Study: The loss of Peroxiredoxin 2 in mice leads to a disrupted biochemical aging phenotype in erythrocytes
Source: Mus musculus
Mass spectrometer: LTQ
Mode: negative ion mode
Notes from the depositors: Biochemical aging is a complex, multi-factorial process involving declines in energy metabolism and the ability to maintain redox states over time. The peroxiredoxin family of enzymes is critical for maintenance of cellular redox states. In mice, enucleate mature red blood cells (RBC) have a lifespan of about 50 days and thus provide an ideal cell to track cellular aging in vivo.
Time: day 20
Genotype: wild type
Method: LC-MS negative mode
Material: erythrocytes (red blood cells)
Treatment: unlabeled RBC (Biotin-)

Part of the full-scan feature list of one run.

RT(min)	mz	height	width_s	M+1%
0.55	530.8	2.5e4	2	9
0.55	364.9	1.7e4	1	14
0.56	265.0	2.3e5	3	4
0.56	132.1	5.1e4	3	-
0.56	339.0	2.0e4	3	13
0.57	185.0	1.3e5	2	5
0.57	191.1	2.3e4	3	-
0.57	167.1	2.1e4	2	-
0.57	450.8	1.8e4	2	-
0.57	275.0	1.7e4	2	10
0.59	282.9	2.0e4	3	10
0.59	362.8	1.7e4	2	-
0.59	354.1	1.5e4	3	-
0.60	259.0	2.1e5	3	8
0.60	356.9	1.1e5	3	-
0.60	289.0	2.0e4	4	11
0.60	380.7	1.4e4	2	-
0.61	195.0	3.3e5	3	-
0.61	390.6	1.3e5	2	-
0.61	454.7	9.7e4	3	8
0.61	143.0	7.3e4	4	7
0.61	552.6	5.0e4	2	11
0.61	171.1	4.6e4	3	-
0.61	586.5	2.9e4	2	-
0.61	650.4	2.5e4	2	-
0.61	169.0	2.3e4	4	-
0.61	229.0	2.1e4	3	-
0.61	117.1	1.8e4	3	-
0.61	269.0	1.5e4	3	9
0.61	364.8	1.4e4	2	-
0.62	292.8	1.6e5	3	-
0.62	488.5	7.2e4	2	-
0.62	130.1	2.2e4	3	-
0.62	103.2	1.3e4	3	-
0.62	506.0	2.1e4	2	17
0.63	565.1	1.8e4	5	-
0.64	146.1	3.6e4	3	-
0.64	708.7	2.8e4	2	-
0.64	244.0	1.9e4	3	-
0.64	133.1	2.7e5	3	-
0.64	99.2	2.2e5	3	4
0.64	611.1	8.2e4	2	-
0.64	132.2	5.2e4	3	-
0.64	294.8	3.5e4	3	14
0.64	207.0	3.0e4	2	-
0.64	514.9	2.7e4	5	-
0.64	159.0	2.5e4	4	-
0.65	195.9	9.4e4	2	18
0.65	464.5	4.5e4	2	-
0.65	463.5	3.0e4	2	-
0.65	181.9	2.9e4	2	-
0.65	461.9	2.8e4	3	-
0.65	302.9	2.7e4	3	-
0.65	513.4	2.2e4	2	-
0.65	168.0	1.9e4	2	-
0.65	301.6	1.3e4	3	-
0.66	193.7	7.2e4	2	-
0.66	462.5	5.2e4	2	-
0.66	197.8	4.2e4	2	-
0.66	460.5	4.1e4	3	-
0.66	141.0	3.7e4	3	-
0.66	514.5	2.0e4	3	-
0.66	519.4	1.6e4	4	-
0.66	199.0	2.1e4	2	-
0.66	200.0	1.7e4	3	-
0.67	119.0	1.5e5	1	-
0.67	214.9	5.5e4	2	-
0.67	213.0	5.5e4	2	-
0.67	396.6	5.2e4	2	31
0.67	177.0	3.5e4	2	-
0.67	154.9	3.1e4	1	-
0.67	201.0	2.5e4	2	-
0.67	109.1	2.5e4	2	-
0.67	236.9	2.0e4	2	-
0.67	225.0	1.7e4	5	-
0.67	111.1	1.5e4	3	-
0.68	135.1	8.9e4	4	8
0.68	202.8	6.1e4	2	-
0.68	328.7	6.0e4	3	-
0.68	121.1	4.8e4	2	-
0.68	218.9	4.8e4	3	-
0.68	633.1	4.0e4	2	-
0.68	412.6	3.3e4	2	38
0.68	524.3	3.0e4	2	-
0.68	655.5	3.0e4	3	-
0.68	137.0	2.8e4	2	-
0.68	468.6	2.8e4	5	-
0.68	424.7	2.8e4	2	-
0.68	328.0	2.8e4	2	-
0.68	518.5	2.5e4	3	-
0.68	324.7	2.5e4	2	-
0.68	234.9	2.5e4	2	-
0.68	612.3	2.4e4	5	-
0.68	204.9	2.4e4	1	-
0.68	400.6	2.4e4	2	-
0.68	442.7	2.3e4	2	-
0.68	252.7	2.3e4	1	-
0.68	562.3	2.2e4	2	-
0.68	398.6	2.2e4	2	-
0.68	414.6	2.2e4	2	-
